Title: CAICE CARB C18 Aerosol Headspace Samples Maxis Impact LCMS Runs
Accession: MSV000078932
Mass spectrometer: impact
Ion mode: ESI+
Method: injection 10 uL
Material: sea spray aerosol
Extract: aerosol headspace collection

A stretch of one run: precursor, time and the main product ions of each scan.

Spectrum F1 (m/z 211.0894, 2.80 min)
119.0559: 42 | 120.0815: 37 |
122.0952: 54 | 125.0585: 42 |
153.0609: 45 | 167.0632: 44 |
170.0714: 32 | 180.0809: 45 |
183.0909: 100 | 184.0838: 77 |
194.0721: 31 | 195.0782: 85 |
196.0787: 32 | 197.1055: 32

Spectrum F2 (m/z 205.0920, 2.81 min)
92.0472: 4 | 104.0484: 3 |
119.0602: 3 | 128.0492: 3 |
131.0603: 25 | 132.0680: 14 |
133.0766: 68 | 134.0792: 5 |
145.0765: 100 | 146.0822: 18 |
147.0860: 3 | 159.0918: 18 |
175.0891: 2 | 187.0882: 14

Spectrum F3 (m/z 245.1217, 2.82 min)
131.0598: 54 | 132.0684: 100 |
133.0744: 43 | 157.0742: 17 |
171.0922: 21 | 172.0979: 17 |
183.0906: 28 | 184.1007: 19 |
185.1082: 41 | 199.1235: 65 |
200.1243: 17 | 201.1365: 24 |
227.1198: 78 | 229.1375: 18

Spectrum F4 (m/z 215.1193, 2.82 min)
132.9576: 15 | 139.0764: 18 |
143.0604: 11 | 145.0775: 10 |
156.0689: 9 | 157.0763: 10 |
159.0922: 9 | 169.0759: 51 |
170.0847: 31 | 171.0913: 15 |
185.1083: 100 | 186.1117: 16 |
199.1231: 9 | 213.1373: 32

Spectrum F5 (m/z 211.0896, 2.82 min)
108.0117: 22 | 119.0582: 23 |
122.0960: 34 | 123.0798: 32 |
129.0429: 24 | 131.0030: 34 |
157.0855: 28 | 167.0602: 41 |
168.0657: 24 | 181.0851: 29 |
183.0857: 30 | 184.0878: 100 |
194.0711: 46 | 195.0751: 22

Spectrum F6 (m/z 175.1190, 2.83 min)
104.0478: 1 | 119.0605: 6 |
131.0609: 28 | 132.0693: 100 |
133.0721: 10 | 145.0769: 11 |
146.0826: 4

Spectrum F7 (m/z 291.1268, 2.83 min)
119.0601: 2 | 145.0770: 26 |
146.0828: 7 | 185.1084: 3 |
203.1202: 100 | 204.1218: 11 |
213.1033: 2 | 231.1142: 5 |
249.1247: 3

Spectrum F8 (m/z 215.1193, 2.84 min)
114.9477: 18 | 132.9578: 29 |
133.0779: 14 | 139.0770: 16 |
142.9562: 19 | 157.0775: 17 |
159.0887: 14 | 169.0759: 40 |
170.0836: 36 | 171.0904: 25 |
185.1080: 100 | 186.1084: 29 |
199.1221: 14 | 213.1399: 56

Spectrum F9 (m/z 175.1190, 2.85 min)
104.0494: 2 | 119.0607: 6 |
131.0609: 32 | 132.0691: 100 |
133.0724: 9 | 145.0766: 13 |
146.0828: 4

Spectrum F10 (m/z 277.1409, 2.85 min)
131.0612: 10 | 132.0673: 13 |
133.0762: 73 | 145.0767: 76 |
146.0818: 8 | 149.1082: 17 |
159.0921: 38 | 171.0935: 8 |
173.1077: 16 | 189.1398: 18 |
213.1419: 14 | 231.1501: 100 |
232.1528: 18 | 245.1294: 8

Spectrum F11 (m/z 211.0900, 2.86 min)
120.0812: 44 | 122.0960: 62 |
144.0688: 35 | 156.0872: 31 |
157.0775: 37 | 157.0966: 37 |
167.0630: 39 | 168.0699: 40 |
169.0804: 45 | 183.0862: 64 |
184.0860: 75 | 185.0929: 46 |
194.0685: 100 | 195.0820: 42

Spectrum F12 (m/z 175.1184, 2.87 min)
103.0536: 1 | 119.0594: 11 |
128.0485: 1 | 130.0659: 5 |
131.0604: 27 | 132.0683: 100 |
133.0713: 11 | 145.0765: 18 |
146.0821: 2 | 156.0685: 1 |
159.0612: 1 | 159.0911: 1 |
173.0701: 1

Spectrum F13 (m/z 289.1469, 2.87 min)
111.0792: 8 | 131.0605: 5 |
132.0674: 17 | 133.0763: 42 |
145.0763: 12 | 171.0915: 8 |
172.0996: 13 | 185.1080: 32 |
186.1103: 6 | 199.1225: 4 |
201.1392: 7 | 203.1189: 21 |
243.1502: 100 | 244.1525: 16

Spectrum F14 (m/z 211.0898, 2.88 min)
119.0604: 22 | 130.9640: 21 |
133.0740: 24 | 157.0799: 27 |
158.0814: 21 | 168.0649: 20 |
169.0797: 24 | 183.0886: 39 |
184.0875: 100 | 185.0879: 34 |
191.0674: 21 | 193.0189: 19 |
194.0737: 58 | 195.0823: 32

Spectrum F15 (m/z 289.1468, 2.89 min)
111.0805: 13 | 132.0681: 26 |
133.0761: 69 | 134.0786: 8 |
145.0764: 20 | 159.0936: 6 |
171.0928: 12 | 172.1004: 18 |
185.1089: 48 | 186.1124: 6 |
201.1388: 15 | 203.1203: 21 |
243.1507: 100 | 244.1533: 16

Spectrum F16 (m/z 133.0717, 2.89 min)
57.0716: 3 | 92.0482: 8 |
94.8984: 3 | 104.0483: 9 |
105.0507: 3 | 108.0800: 3 |
113.0036: 3 | 118.0535: 10 |
119.0573: 6 | 131.0602: 100

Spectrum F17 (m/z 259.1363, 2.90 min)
98.9733: 31 | 132.0706: 70 |
145.0756: 44 | 159.0912: 42 |
169.0766: 31 | 170.0819: 39 |
171.0895: 38 | 183.0926: 73 |
184.0990: 37 | 185.1082: 74 |
199.1219: 42 | 241.1337: 100 |
242.1363: 33 | 243.1508: 69

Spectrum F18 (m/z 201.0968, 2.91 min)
119.0593: 41 | 131.0646: 23 |
132.0695: 40 | 133.0760: 39 |
145.0775: 21 | 156.0771: 20 |
157.0760: 69 | 158.0849: 86 |
159.0912: 57 | 173.1084: 100 |
174.1101: 24 | 183.0918: 45 |
185.0731: 24 | 186.0787: 34

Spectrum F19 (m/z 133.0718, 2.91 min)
87.9050: 7 | 91.0350: 9 |
92.0033: 8 | 92.0486: 31 |
93.0474: 9 | 99.0658: 10 |
102.0430: 8 | 104.0473: 18 |
117.0451: 8 | 118.0555: 11 |
127.0076: 11 | 131.0053: 9 |
131.0609: 100 | 131.0941: 8

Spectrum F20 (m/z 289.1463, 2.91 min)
119.0590: 4 | 132.0686: 4 |
133.0766: 7 | 145.0775: 8 |
146.0840: 7 | 159.0930: 12 |
185.1076: 5 | 187.1253: 4 |
203.1187: 7 | 203.1562: 2 |
227.1537: 4 | 243.1499: 12 |
245.1665: 100 | 246.1678: 12

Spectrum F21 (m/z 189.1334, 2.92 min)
100.9331: 12 | 118.0536: 18 |
119.0612: 18 | 131.0609: 27 |
132.0658: 23 | 133.0761: 55 |
145.0758: 49 | 146.0798: 20 |
147.0862: 12 | 159.0919: 100 |
160.0938: 27 | 171.0603: 15 |
171.1011: 20 | 172.0990: 20

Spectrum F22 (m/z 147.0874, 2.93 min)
51.9856: 2 | 85.0350: 2 |
92.0503: 2 | 94.0556: 2 |
104.0500: 4 | 119.0598: 9 |
120.0634: 3 | 131.0606: 44 |
132.0407: 2 | 132.0680: 100 |
132.1568: 2 | 133.0717: 10 |
134.0776: 2 | 145.0745: 4

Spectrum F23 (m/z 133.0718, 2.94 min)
56.8929: 4 | 70.9213: 4 |
81.0018: 5 | 86.1222: 4 |
89.8981: 5 | 90.1245: 6 |
92.0468: 22 | 93.0523: 10 |
104.0559: 5 | 109.8715: 3 |
115.9697: 5 | 118.0543: 5 |
131.0602: 55 | 133.0752: 100

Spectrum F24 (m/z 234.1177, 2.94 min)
118.0506: 13 | 119.0583: 14 |
131.0607: 73 | 132.0691: 72 |
133.0760: 36 | 134.0711: 12 |
145.0779: 18 | 157.0748: 25 |
173.1068: 100 | 174.1100: 19 |
187.1221: 64 | 201.1022: 26 |
215.1165: 18 | 219.0729: 13

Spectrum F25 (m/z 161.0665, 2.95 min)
102.0329: 33 | 103.0394: 5 |
104.0482: 12 | 116.0489: 7 |
117.0518: 3 | 120.0442: 13 |
130.0401: 41 | 131.0608: 92 |
132.0676: 96 | 133.0728: 14 |
143.0604: 100 | 144.0654: 13 |
145.0770: 5 | 159.0566: 4

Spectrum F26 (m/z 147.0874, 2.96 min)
64.0249: 1 | 81.0824: 1 |
95.9981: 2 | 104.0508: 5 |
105.0527: 2 | 106.0634: 2 |
108.0697: 1 | 118.0513: 2 |
119.0602: 7 | 131.0599: 37 |
132.0688: 100 | 133.0699: 11 |
134.0740: 2 | 145.0777: 3

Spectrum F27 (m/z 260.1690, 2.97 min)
119.0603: 2 | 131.0608: 11 |
132.0684: 41 | 133.0734: 3 |
145.0769: 15 | 146.0831: 3 |
158.0840: 3 | 159.0921: 3 |
172.1009: 3 | 201.1379: 2 |
215.1561: 41 | 216.1591: 6 |
243.1509: 100 | 244.1536: 15

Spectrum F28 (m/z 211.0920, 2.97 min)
140.0502: 11 | 143.0612: 6 |
157.0760: 9 | 167.0616: 40 |
168.0676: 13 | 170.0716: 9 |
171.0797: 6 | 182.0717: 4 |
183.0793: 18 | 184.0882: 100 |
185.0901: 11 | 194.0724: 57 |
195.0787: 34 | 196.0790: 6

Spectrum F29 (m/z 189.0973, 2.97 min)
119.0608: 100 | 120.0628: 15 |
128.0489: 4 | 129.0562: 5 |
130.0654: 23 | 131.0628: 7 |
132.0667: 8 | 133.0762: 5 |
144.0789: 4 | 145.0763: 43 |
146.0833: 11 | 147.0918: 8 |
159.0922: 8 | 172.0764: 8

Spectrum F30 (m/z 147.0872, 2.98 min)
59.0782: 2 | 70.0831: 2 |
84.8682: 2 | 91.9042: 2 |
99.1153: 2 | 104.0483: 3 |
107.0323: 2 | 116.0062: 2 |
119.0166: 2 | 119.0607: 9 |
131.0602: 42 | 132.0682: 100 |
133.0705: 6 | 137.0297: 2

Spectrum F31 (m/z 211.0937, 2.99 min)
140.0498: 10 | 143.0606: 6 |
157.0762: 11 | 167.0620: 44 |
168.0668: 14 | 170.0719: 12 |
171.0795: 7 | 183.0805: 15 |
184.0886: 100 | 185.0904: 12 |
193.0645: 6 | 194.0731: 67 |
195.0798: 34 | 196.0801: 5

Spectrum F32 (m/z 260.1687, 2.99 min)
98.9727: 5 | 119.0605: 4 |
131.0595: 12 | 132.0675: 32 |
133.0722: 7 | 145.0753: 16 |
146.0828: 4 | 159.0930: 5 |
172.0998: 3 | 187.1243: 4 |
215.1549: 43 | 216.1590: 6 |
243.1501: 100 | 244.1529: 13

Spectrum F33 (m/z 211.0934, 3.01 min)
140.0503: 12 | 143.0609: 6 |
157.0760: 10 | 167.0611: 39 |
168.0670: 11 | 170.0721: 10 |
171.0789: 5 | 182.0709: 4 |
183.0797: 20 | 184.0883: 100 |
185.0895: 12 | 194.0728: 72 |
195.0794: 39 | 196.0781: 6

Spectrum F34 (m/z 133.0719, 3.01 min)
62.0292: 4 | 92.0460: 13 |
93.0497: 3 | 104.0556: 3 |
108.0572: 3 | 112.9888: 3 |
118.0569: 5 | 123.0827: 4 |
131.0592: 17 | 133.0759: 100

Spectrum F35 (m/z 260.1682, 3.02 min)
98.9742: 61 | 116.9859: 18 |
123.0785: 24 | 131.0598: 43 |
132.0678: 40 | 133.0771: 23 |
135.0900: 29 | 145.0758: 35 |
159.0935: 33 | 213.1380: 19 |
215.1545: 30 | 241.1342: 18 |
243.1507: 100 | 244.1529: 17

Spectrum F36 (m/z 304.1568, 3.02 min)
119.0623: 22 | 133.0768: 37 |
187.1221: 15 | 200.1198: 100 |
201.1220: 22 | 216.1572: 17 |
225.1386: 14 | 229.1426: 14 |
243.1531: 16 | 253.1233: 14 |
258.1644: 91 | 259.1746: 41 |
269.1593: 16 | 286.1575: 26

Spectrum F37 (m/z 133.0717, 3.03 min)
80.0631: 11 | 86.8714: 20 |
91.0411: 12 | 92.0471: 88 |
98.9767: 7 | 106.0593: 19 |
113.1369: 16 | 114.9675: 14 |
118.0530: 72 | 119.0198: 13 |
119.0606: 18 | 130.1396: 13 |
131.0592: 100

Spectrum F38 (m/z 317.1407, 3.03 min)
98.9738: 22 | 119.0586: 45 |
132.0670: 33 | 133.0750: 20 |
147.0869: 33 | 159.0939: 21 |
203.1158: 23 | 229.1354: 33 |
255.1565: 23 | 271.1456: 100 |
281.1703: 19 | 299.1386: 42 |
301.1618: 26 | 315.1251: 24

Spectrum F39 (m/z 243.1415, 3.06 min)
98.9739: 19 | 119.0620: 13 |
131.0597: 24 | 132.0679: 35 |
145.0761: 100 | 146.0822: 25 |
173.1083: 19 | 185.1087: 17 |
197.1078: 12 | 201.1399: 42 |
211.1011: 26 | 222.0915: 14 |
223.0987: 15 | 229.1342: 25

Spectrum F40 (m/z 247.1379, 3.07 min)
119.0595: 3 | 131.0609: 20 |
132.0688: 70 | 133.0742: 8 |
145.0766: 21 | 146.0825: 9 |
158.0852: 4 | 159.0918: 3 |
172.0997: 6 | 187.1241: 6 |
201.1402: 63 | 202.1439: 7 |
229.1355: 100 | 230.1374: 10

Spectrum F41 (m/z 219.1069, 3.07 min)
92.0484: 4 | 131.0606: 25 |
132.0677: 14 | 133.0766: 100 |
134.0784: 7 | 145.0770: 40 |
146.0832: 22 | 157.0743: 4 |
158.0841: 4 | 172.0988: 3 |
173.1084: 58 | 174.1113: 7 |
187.1250: 5 | 201.1036: 15

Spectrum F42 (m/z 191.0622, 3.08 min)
92.0475: 6 | 119.0616: 8 |
131.0598: 10 | 132.0690: 24 |
133.0755: 37 | 134.0803: 5 |
145.0752: 100 | 146.0827: 60 |
159.0913: 22 | 160.0981: 7 |
172.0996: 4 | 173.0737: 5 |
173.1028: 8 | 189.1406: 69

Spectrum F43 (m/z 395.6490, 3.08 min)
109.0672: 8 | 191.0674: 100 |
192.0713: 20 | 193.0780: 6 |
209.0453: 6 | 209.0822: 22 |
209.1173: 51 | 210.1193: 9 |
211.0957: 9 | 211.1312: 34 |
241.0808: 7 | 246.0131: 7 |
263.1228: 6 | 313.0774: 7

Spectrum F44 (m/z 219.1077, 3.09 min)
92.0485: 4 | 131.0607: 28 |
132.0678: 15 | 133.0766: 100 |
134.0789: 7 | 145.0769: 38 |
146.0835: 20 | 147.0866: 3 |
157.0767: 3 | 158.0847: 4 |
159.0911: 3 | 173.1089: 47 |
174.1107: 4 | 201.1038: 11

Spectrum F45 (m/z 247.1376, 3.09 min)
119.0601: 12 | 131.0606: 25 |
132.0676: 38 | 145.0766: 97 |
146.0833: 46 | 159.0913: 9 |
172.0993: 10 | 185.1069: 10 |
187.1236: 41 | 201.1402: 36 |
227.1544: 12 | 229.1348: 51 |
229.1720: 11 | 245.1667: 100

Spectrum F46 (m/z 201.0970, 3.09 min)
85.9396: 17 | 98.9746: 67 |
119.0594: 32 | 132.0681: 21 |
133.0760: 32 | 143.0616: 18 |
145.0235: 20 | 145.0759: 100 |
146.0857: 26 | 156.0741: 28 |
157.0764: 62 | 169.0757: 28 |
173.1087: 47 | 185.0677: 18

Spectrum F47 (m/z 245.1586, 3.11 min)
119.0597: 15 | 131.0598: 7 |
132.0674: 8 | 145.0766: 100 |
146.0840: 69 | 147.0880: 10 |
159.0924: 11 | 171.0917: 5 |
172.0991: 11 | 187.1233: 35 |
201.1394: 7 | 203.1548: 7 |
227.1543: 10 | 229.1342: 7

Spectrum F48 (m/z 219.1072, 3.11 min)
92.0489: 15 | 131.0600: 25 |
132.0672: 21 | 133.0759: 100 |
137.0963: 5 | 145.0763: 54 |
146.0828: 29 | 147.0888: 7 |
158.0858: 8 | 159.0929: 5 |
173.1076: 61 | 174.1101: 8 |
187.1275: 4 | 201.1020: 16

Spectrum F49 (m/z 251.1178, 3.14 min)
133.0766: 100 | 134.0993: 12 |
145.0748: 45 | 146.0853: 14 |
151.0733: 16 | 159.0939: 20 |
160.0979: 14 | 168.9220: 17 |
195.0187: 13 | 213.1430: 12 |
231.1485: 24 | 249.1146: 14 |
249.1225: 25 | 249.1663: 16

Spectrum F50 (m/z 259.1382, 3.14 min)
98.9738: 50 | 131.0592: 53 |
132.0664: 78 | 133.0738: 89 |
145.0744: 85 | 146.0860: 37 |
159.0905: 30 | 185.1074: 27 |
201.1051: 42 | 213.1414: 58 |
223.1225: 22 | 241.1338: 100 |
242.1348: 20 | 243.1506: 72

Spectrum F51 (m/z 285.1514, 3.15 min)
107.0856: 8 | 119.0616: 30 |
132.0682: 8 | 137.0559: 8 |
145.0771: 9 | 161.1049: 11 |
183.0924: 12 | 197.1062: 12 |
209.1086: 28 | 210.1164: 38 |
223.1217: 20 | 225.1390: 100 |
226.1412: 22 | 227.1170: 8

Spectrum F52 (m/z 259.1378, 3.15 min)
131.0591: 76 | 132.0675: 73 |
133.0760: 72 | 145.0758: 64 |
146.0842: 38 | 147.0909: 59 |
157.0751: 48 | 159.0925: 32 |
171.0921: 48 | 199.0861: 100 |
213.1375: 48 | 215.1191: 38 |
241.1351: 45 | 243.1517: 67

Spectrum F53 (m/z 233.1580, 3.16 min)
119.0598: 15 | 131.0590: 44 |
132.0688: 100 | 132.9592: 17 |
133.0736: 23 | 143.0634: 22 |
145.0762: 28 | 146.0807: 23 |
171.0898: 23 | 172.0975: 17 |
197.1079: 14 | 213.1367: 17 |
215.1546: 97 | 231.1503: 33

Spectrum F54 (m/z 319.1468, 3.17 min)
109.0713: 6 | 119.0580: 11 |
131.0602: 100 | 132.0647: 15 |
133.0745: 6 | 145.0774: 8 |
147.0944: 6 | 153.0209: 6 |
159.0903: 8 | 185.0706: 6 |
189.1017: 11 | 229.1331: 7 |
285.1158: 14 | 306.1415: 6

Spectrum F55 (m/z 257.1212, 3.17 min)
98.9728: 25 | 125.0602: 29 |
131.0616: 43 | 132.0670: 29 |
132.9569: 23 | 133.0758: 51 |
145.0763: 36 | 146.0820: 58 |
156.0679: 24 | 157.0796: 21 |
171.0923: 69 | 173.1087: 38 |
199.0877: 100 | 215.1186: 26

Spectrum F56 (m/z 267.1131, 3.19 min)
119.0606: 29 | 131.0590: 38 |
139.0436: 29 | 161.0932: 31 |
169.0480: 55 | 191.0699: 60 |
223.0910: 30 | 225.0409: 39 |
227.1220: 32 | 231.1029: 74 |
249.1100: 100 | 250.1155: 28 |
251.1225: 30 | 265.1085: 28

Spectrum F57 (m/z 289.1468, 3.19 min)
119.0585: 25 | 133.0757: 100 |
134.0793: 14 | 144.0803: 50 |
145.0779: 31 | 146.0826: 22 |
149.1066: 40 | 159.0914: 46 |
161.1075: 70 | 173.1076: 29 |
175.1251: 12 | 185.1089: 12 |
199.1234: 13 | 241.1351: 19

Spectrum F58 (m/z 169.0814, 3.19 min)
100.0598: 11 | 109.0628: 27 |
115.0528: 11 | 118.0498: 21 |
123.0796: 100 | 131.0624: 11 |
132.0643: 17 | 137.0529: 15 |
137.1064: 13 | 142.1253: 11 |
143.0609: 11 | 145.0786: 13 |
151.1081: 11 | 158.0928: 11

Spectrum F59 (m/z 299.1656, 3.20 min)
98.9747: 39 | 119.0594: 40 |
145.0751: 100 | 146.0835: 70 |
187.0911: 47 | 188.0956: 40 |
196.1096: 40 | 197.1104: 40 |
199.1293: 45 | 211.1208: 47 |
212.1297: 42 | 213.1401: 92 |
223.1228: 81 | 237.1421: 64

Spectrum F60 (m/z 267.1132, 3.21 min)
109.0755: 40 | 127.0410: 30 |
145.0029: 30 | 145.0780: 44 |
159.0836: 29 | 160.1028: 37 |
169.0484: 36 | 169.0736: 33 |
170.0732: 30 | 187.0829: 44 |
191.0693: 44 | 203.1072: 41 |
244.0801: 50 | 249.1104: 100
